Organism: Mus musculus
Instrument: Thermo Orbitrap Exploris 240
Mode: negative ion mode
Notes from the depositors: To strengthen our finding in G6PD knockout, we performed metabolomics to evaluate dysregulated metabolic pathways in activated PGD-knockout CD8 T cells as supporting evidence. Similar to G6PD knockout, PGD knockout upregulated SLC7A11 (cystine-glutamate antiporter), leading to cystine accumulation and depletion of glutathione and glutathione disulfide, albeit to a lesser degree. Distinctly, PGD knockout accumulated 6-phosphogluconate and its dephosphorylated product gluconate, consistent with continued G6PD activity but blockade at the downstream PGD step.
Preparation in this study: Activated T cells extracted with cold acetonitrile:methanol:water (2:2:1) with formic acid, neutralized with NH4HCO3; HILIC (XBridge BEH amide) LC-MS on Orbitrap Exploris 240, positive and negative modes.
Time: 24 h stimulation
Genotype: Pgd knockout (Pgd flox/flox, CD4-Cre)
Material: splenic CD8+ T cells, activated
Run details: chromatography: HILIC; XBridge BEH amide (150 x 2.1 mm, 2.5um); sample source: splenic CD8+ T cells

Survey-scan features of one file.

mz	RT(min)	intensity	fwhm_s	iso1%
448.306	6.86	3.0e5	4	-
435.251	6.86	2.8e5	5	19
556.318	6.86	2.7e5	4	26
267.091	6.86	1.5e5	6	-
480.309	6.86	1.5e5	4	-
457.236	6.86	1.2e5	5	-
484.283	6.86	1.1e5	4	-
228.043	6.86	8.9e4	6	-
305.097	6.86	7.5e4	10	-
262.579	6.86	7.5e4	4	-
160.044	6.86	7.3e4	11	-
433.236	6.86	7.3e4	4	-
272.124	6.86	6.4e4	4	-
514.285	6.86	6.4e4	4	-
350.117	6.86	6.3e4	3	-
508.122	6.86	6.2e4	4	-
341.072	6.86	5.8e4	4	-
481.236	6.86	5.1e4	4	-
483.252	6.86	4.8e4	5	-
437.267	6.86	4.1e4	4	-
289.120	6.86	4.0e4	4	-
436.283	6.86	3.5e4	4	-
261.107	6.86	3.4e4	7	-
98.967	6.88	3.5e5	47	-
409.235	6.88	2.5e5	5	19
274.483	6.88	8.0e4	22	-
134.061	6.88	7.8e4	4	-
407.220	6.88	7.2e4	5	-
196.973	6.88	4.9e4	21	-
183.999	6.88	3.3e4	27	-
383.483	6.90	2.0e5	17	-
158.082	6.90	1.8e5	7	-
527.169	6.90	1.7e5	20	16
275.481	6.90	1.5e5	20	-
381.486	6.90	1.4e5	23	-
490.489	6.90	1.3e5	17	-
181.051	6.90	1.1e5	8	-
434.490	6.90	1.0e5	15	-
519.987	6.90	6.1e4	24	-
278.477	6.90	4.3e4	16	-
87.971	6.90	3.9e4	35	-
356.981	6.91	6.6e5	22	-
354.985	6.91	6.2e5	20	-
355.983	6.91	4.7e5	20	-
299.986	6.91	4.5e5	23	-
358.978	6.91	2.4e5	23	-
252.974	6.91	2.2e5	36	-
408.987	6.91	2.1e5	14	-
382.485	6.91	1.8e5	22	-
466.983	6.91	1.8e5	23	-
497.659	6.91	1.3e5	12	16
231.953	6.91	1.3e5	40	-
410.984	6.91	1.3e5	16	-
694.667	6.91	9.9e4	11	19
458.995	6.91	9.6e4	38	47
694.002	6.91	8.2e4	22	17
836.676	6.91	7.8e4	11	96
597.495	6.91	7.2e4	16	-
596.496	6.91	7.0e4	19	-
307.974	6.91	6.6e4	23	-
514.994	6.91	5.3e4	27	-
570.992	6.91	5.3e4	12	-
249.978	6.91	4.9e4	19	-
468.980	6.91	4.8e4	22	-
697.331	6.91	4.7e4	12	-
143.970	6.91	4.6e4	20	-
428.318	6.91	4.5e4	28	-
623.996	6.91	4.4e4	15	-
496.327	6.91	4.1e4	12	-
571.992	6.91	3.7e4	14	-
201.967	6.91	3.7e4	20	-
247.981	6.91	3.7e4	14	-
445.320	6.91	3.6e4	12	-
433.491	6.91	3.6e4	12	-
328.983	6.91	3.4e4	17	-
481.987	6.91	3.2e4	8	-
250.977	6.93	7.8e5	28	-
127.944	6.93	6.9e5	4	-
462.989	6.93	6.4e5	27	29
199.970	6.93	5.7e5	28	-
91.967	6.93	5.5e5	33	-
331.480	6.93	5.3e5	17	-
327.486	6.93	4.1e5	21	-
409.985	6.93	4.0e5	23	-
460.992	6.93	4.0e5	23	-
305.977	6.93	3.2e5	23	-
357.980	6.93	2.7e5	21	-
332.479	6.93	2.6e5	15	-
146.967	6.93	2.6e5	27	-
411.982	6.93	2.2e5	23	-
498.325	6.93	1.9e5	11	11
353.986	6.93	1.7e5	16	-
300.984	6.93	1.6e5	21	-
515.992	6.93	1.5e5	26	48
436.487	6.93	1.5e5	19	-
276.480	6.93	1.5e5	20	-
838.006	6.93	1.3e5	22	49
202.079	6.93	1.3e5	19	-
488.492	6.93	1.0e5	20	-
176.039	6.93	1.0e5	10	-
326.487	6.93	9.8e4	21	-
491.488	6.93	9.3e4	30	-
496.993	6.93	9.1e4	10	-
438.484	6.93	8.0e4	21	-
413.979	6.93	7.6e4	15	-
333.477	6.93	7.5e4	16	-
838.672	6.93	7.2e4	22	91
543.493	6.93	7.2e4	17	-
569.994	6.93	7.0e4	13	-
380.487	6.93	6.5e4	15	-
140.980	6.93	6.4e4	12	-
426.987	6.93	6.0e4	7	-
141.973	6.93	5.5e4	17	-
692.671	6.93	5.4e4	10	-
487.493	6.93	5.3e4	23	-
544.491	6.93	5.0e4	15	-
406.989	6.93	4.3e4	14	-
87.975	6.93	4.1e4	12	-
541.496	6.93	3.9e4	22	-
479.986	6.93	3.8e4	3	-
621.999	6.93	3.8e4	8	-
408.653	6.93	3.7e4	5	-
254.971	6.93	3.5e4	24	-
284.956	6.93	3.5e4	13	-
783.673	6.93	3.4e4	6	-
676.332	6.93	3.2e4	12	-
246.983	6.95	6.9e5	34	-
178.950	6.95	4.7e5	40	-
302.981	6.95	3.3e5	24	-
407.988	6.95	2.7e5	28	-
180.947	6.95	2.1e5	39	-
499.656	6.95	1.6e5	13	-
489.490	6.95	1.4e5	20	-
304.978	6.95	1.3e5	16	-
437.485	6.95	1.3e5	15	-
233.950	6.95	8.3e4	34	-
146.028	6.95	8.2e4	11	-
277.478	6.95	8.1e4	28	-
405.991	6.95	8.0e4	22	-
385.480	6.95	7.6e4	12	-
427.653	6.95	7.2e4	8	-
693.336	6.95	6.4e4	14	26
360.975	6.95	5.2e4	17	-
329.981	6.95	4.5e4	17	-
412.980	6.95	3.9e4	16	-
182.944	6.95	3.8e4	37	-
481.322	6.95	3.7e4	20	-
675.668	6.95	3.4e4	7	-
110.917	6.96	4.0e5	26	-
176.953	6.96	3.4e5	44	-
498.990	6.96	1.6e5	17	14
384.482	6.96	1.4e5	17	-
352.987	6.96	1.3e5	23	-
695.333	6.96	9.3e4	21	16
166.018	6.96	9.2e4	11	-
227.691	6.96	8.6e4	14	-
229.956	6.96	7.5e4	29	-
492.486	6.96	7.3e4	19	-
513.996	6.96	7.3e4	17	-
129.941	6.96	6.1e4	26	-
426.321	6.96	4.6e4	11	-
439.482	6.96	4.5e4	13	39
501.653	6.96	4.5e4	15	-
428.984	6.96	4.0e4	20	-
193.974	6.96	3.6e4	16	-
194.976	6.96	3.3e4	28	-
445.986	6.96	3.3e4	16	-
461.990	6.98	1.7e5	24	-
435.488	6.98	1.3e5	23	-
836.010	6.98	1.1e5	20	-
695.999	6.98	8.7e4	16	-
465.984	6.98	8.2e4	15	-
837.341	6.98	6.9e4	29	-
595.498	6.98	6.4e4	15	-
72.945	6.98	5.7e4	8	-
598.493	6.98	5.5e4	15	-
359.977	6.98	5.4e4	12	-
542.494	6.98	5.3e4	13	-
568.996	6.98	5.1e4	17	-
835.012	6.98	4.6e4	11	77
599.492	6.98	4.1e4	15	-
594.499	6.98	4.0e4	12	-
480.657	6.98	3.9e4	11	-
676.998	6.98	3.4e4	17	-
386.479	6.98	3.4e4	19	-
128.035	7.00	5.6e5	14	-
87.045	7.00	1.9e5	16	-
117.019	7.00	1.5e5	20	-
87.971	7.00	4.1e4	33	-
526.166	7.02	6.3e5	20	-
92.928	7.04	4.7e5	57	-
213.017	7.04	3.3e5	43	-
134.865	7.08	5.8e5	4	-
200.931	7.08	1.3e5	20	-
170.833	7.08	1.3e5	6	-
198.934	7.08	1.0e5	21	-
92.928	7.10	5.7e5	4	-
125.900	7.10	4.8e5	5	-
129.056	7.10	8.5e4	58	-
202.929	7.10	7.0e4	20	-
132.868	7.12	7.5e5	6	-
141.017	7.12	5.4e5	6	-
134.895	7.12	4.1e5	6	-
128.999	7.12	2.7e5	21	-
103.040	7.12	1.3e5	17	-
136.040	7.12	5.7e4	16	-
351.101	7.12	5.7e4	20	15
108.902	7.12	5.5e4	9	-
198.954	7.12	3.7e4	19	-
168.836	7.15	7.3e5	5	-
152.002	7.15	7.3e5	16	-
167.837	7.15	6.6e5	5	-
94.925	7.15	5.5e5	8	-
171.832	7.15	5.3e5	6	-
216.981	7.15	5.2e5	5	5
98.967	7.15	5.2e5	8	-
136.892	7.15	4.5e5	8	-
174.828	7.15	4.2e5	8	-
94.981	7.15	3.1e5	5	-
208.062	7.15	2.8e5	6	8
224.006	7.15	2.5e5	6	-
148.028	7.15	2.3e5	5	-
241.120	7.15	2.2e5	6	-
562.142	7.15	2.1e5	12	25
223.029	7.15	1.8e5	5	-
127.948	7.15	1.6e5	8	-
330.919	7.15	1.5e5	6	23
183.007	7.15	1.5e5	8	-
217.021	7.15	1.4e5	20	-
135.895	7.15	1.3e5	8	-
276.978	7.15	1.3e5	8	-
252.037	7.15	1.2e5	9	-
247.032	7.15	9.5e4	20	-
194.046	7.15	8.6e4	6	-
168.067	7.15	8.1e4	12	-
164.840	7.15	7.5e4	5	-
212.033	7.15	7.2e4	15	-
162.842	7.15	6.8e4	6	-
108.979	7.15	6.3e4	6	-
312.908	7.15	6.1e4	6	-
300.040	7.15	5.3e4	9	-
132.900	7.15	5.2e4	6	-
130.957	7.15	5.1e4	26	-
185.004	7.15	4.7e4	8	-
190.037	7.15	4.4e4	8	-
144.030	7.15	3.9e4	6	-
220.971	7.15	3.8e4	8	-
278.975	7.15	3.7e4	5	-
129.092	7.15	3.7e4	40	-
137.892	7.15	3.6e4	7	-
329.923	7.15	3.4e4	5	-
276.932	7.15	3.3e4	10	-
171.832	7.18	5.7e5	8	-
112.052	7.18	5.4e5	5	-
279.039	7.18	4.5e5	10	9
121.030	7.18	3.9e5	9	-
208.935	7.18	3.9e5	8	-
112.986	7.18	3.7e5	11	-
255.233	7.18	3.4e5	44	13
136.863	7.18	2.7e5	9	-
195.811	7.18	2.5e5	7	-
221.801	7.18	2.1e5	8	-
155.002	7.18	1.9e5	9	-
250.982	7.18	1.8e5	20	-
171.139	7.18	1.8e5	13	9
127.897	7.18	1.7e5	96	-
210.932	7.18	1.6e5	15	-
199.805	7.18	1.5e5	7	-
199.170	7.18	1.4e5	39	-
122.976	7.18	1.1e5	21	-
115.077	7.18	1.1e5	38	-
152.884	7.18	1.1e5	7	-
157.123	7.18	1.0e5	42	-
150.887	7.18	1.0e5	7	-
173.829	7.18	9.8e4	7	-
228.028	7.18	7.9e4	18	-
252.979	7.18	6.3e4	21	-
162.839	7.18	5.6e4	7	-
160.842	7.18	4.9e4	7	-
185.155	7.18	4.0e4	39	-
293.029	7.18	3.4e4	18	-
241.217	7.18	3.4e4	50	-
174.828	7.21	3.5e5	17	-
98.025	7.21	2.7e5	15	-
283.264	7.21	1.1e5	48	-
143.108	7.21	6.4e4	40	-
144.067	7.21	5.8e4	15	-
243.062	7.24	9.9e4	12	12
131.010	7.26	1.2e5	17	-
129.019	7.26	7.5e4	10	-
141.017	7.29	7.7e5	9	-
112.052	7.29	7.2e5	9	2
147.947	7.29	6.8e4	29	-
157.872	7.29	3.7e4	18	-
131.035	7.32	1.5e5	26	-
113.025	7.32	1.5e5	20	10
161.046	7.32	6.3e4	23	-
139.985	7.32	5.7e4	15	-
176.984	7.32	3.3e4	24	-
134.866	7.35	6.7e5	10	-
223.798	7.35	5.6e5	15	2
112.986	7.35	3.4e5	10	-
136.863	7.35	2.2e5	15	-
171.139	7.35	1.7e5	28	-
135.031	7.35	1.5e5	10	-
94.981	7.38	7.2e5	16	-
121.030	7.38	4.1e5	15	-
265.075	7.38	2.4e5	36	7
119.017	7.38	2.0e5	34	-
227.202	7.38	8.2e4	45	14
179.038	7.38	7.2e4	34	-
192.990	7.38	3.5e4	10	-
281.055	7.40	1.1e5	14	9
217.003	7.40	8.9e4	24	-
114.936	7.40	7.6e4	21	-
155.874	7.40	7.4e4	33	-
227.794	7.40	7.1e4	25	-
198.892	7.40	5.5e4	21	-
207.051	7.40	5.3e4	21	-
429.628	7.40	4.0e4	42	49
156.991	7.40	3.3e4	26	-
168.836	7.43	7.4e5	8	-
223.798	7.43	6.9e5	20	1
187.042	7.43	5.9e5	6	-
221.801	7.43	4.4e5	31	-
116.973	7.43	9.2e4	18	-
85.029	7.43	7.7e4	38	-
176.826	7.43	7.7e4	16	-
247.843	7.43	3.9e4	13	-
201.025	7.43	3.6e4	24	-
99.006	7.46	1.1e5	24	-
240.970	7.46	9.2e4	25	-
129.019	7.46	8.8e4	28	-
245.078	7.46	7.5e4	16	9
180.926	7.46	6.8e4	23	-
234.976	7.46	5.8e4	30	-
246.898	7.46	4.7e4	18	-
172.958	7.48	2.1e5	54	-
119.035	7.48	1.5e5	45	-
154.947	7.48	4.8e4	42	-
242.967	7.48	4.5e4	33	-
121.030	7.51	4.5e5	8	-
116.929	7.51	2.5e5	20	-
177.040	7.51	1.4e5	50	-
196.994	7.51	9.4e4	52	-
112.986	7.53	3.7e5	12	-
194.906	7.53	2.5e5	20	-
239.060	7.56	3.6e4	28	-
125.900	7.58	5.9e5	10	1
212.835	7.58	3.5e5	46	-
324.086	7.58	1.2e5	21	15
348.128	7.58	4.4e4	18	18
187.048	7.58	3.4e4	8	-
214.833	7.61	4.1e5	39	-
216.830	7.61	1.2e5	49	-
76.970	7.61	7.3e4	43	-
272.954	7.61	5.8e4	15	-
189.838	7.61	4.8e4	34	-
288.109	7.61	3.5e4	18	-
381.025	7.61	3.3e4	12	-
274.951	7.61	3.3e4	15	-
214.995	7.63	2.9e5	13	4
193.013	7.63	2.4e5	12	-
337.063	7.63	2.4e5	9	8
97.004	7.63	2.1e5	10	-
114.936	7.63	1.3e5	54	-
73.030	7.63	1.0e5	33	-
114.031	7.63	9.4e4	12	-
395.020	7.63	8.7e4	12	-
195.010	7.63	7.3e4	12	-
284.983	7.63	6.3e4	18	-
532.107	7.63	4.6e4	18	33
179.019	7.66	1.5e5	13	-
239.040	7.66	7.7e4	13	-
315.081	7.66	7.3e4	10	-
219.011	7.66	7.1e4	15	-
351.056	7.66	6.6e4	9	-
359.043	7.66	6.3e4	9	-
236.977	7.66	4.1e4	15	-
202.987	7.66	4.0e4	30	-
158.034	7.66	3.8e4	12	-
227.691	7.68	3.8e5	6	-
227.694	7.68	3.0e5	9	-
127.001	7.68	1.8e5	42	-
245.043	7.68	6.3e4	18	-
181.072	7.68	4.4e4	28	-
96.970	7.71	2.3e5	31	-
149.046	7.71	4.7e4	42	-
231.028	7.71	4.3e4	57	-
170.833	7.73	6.6e5	30	-
119.947	7.76	3.7e4	23	-
180.926	7.78	6.9e4	6	-
116.935	7.78	5.5e4	61	-
105.019	7.78	3.9e4	23	-
121.030	7.80	3.4e5	7	-
194.906	7.80	2.3e5	25	-
136.863	7.80	7.1e4	10	-
195.906	7.80	3.5e4	40	-
159.023	7.83	1.1e5	29	-
116.973	7.83	6.7e4	20	-
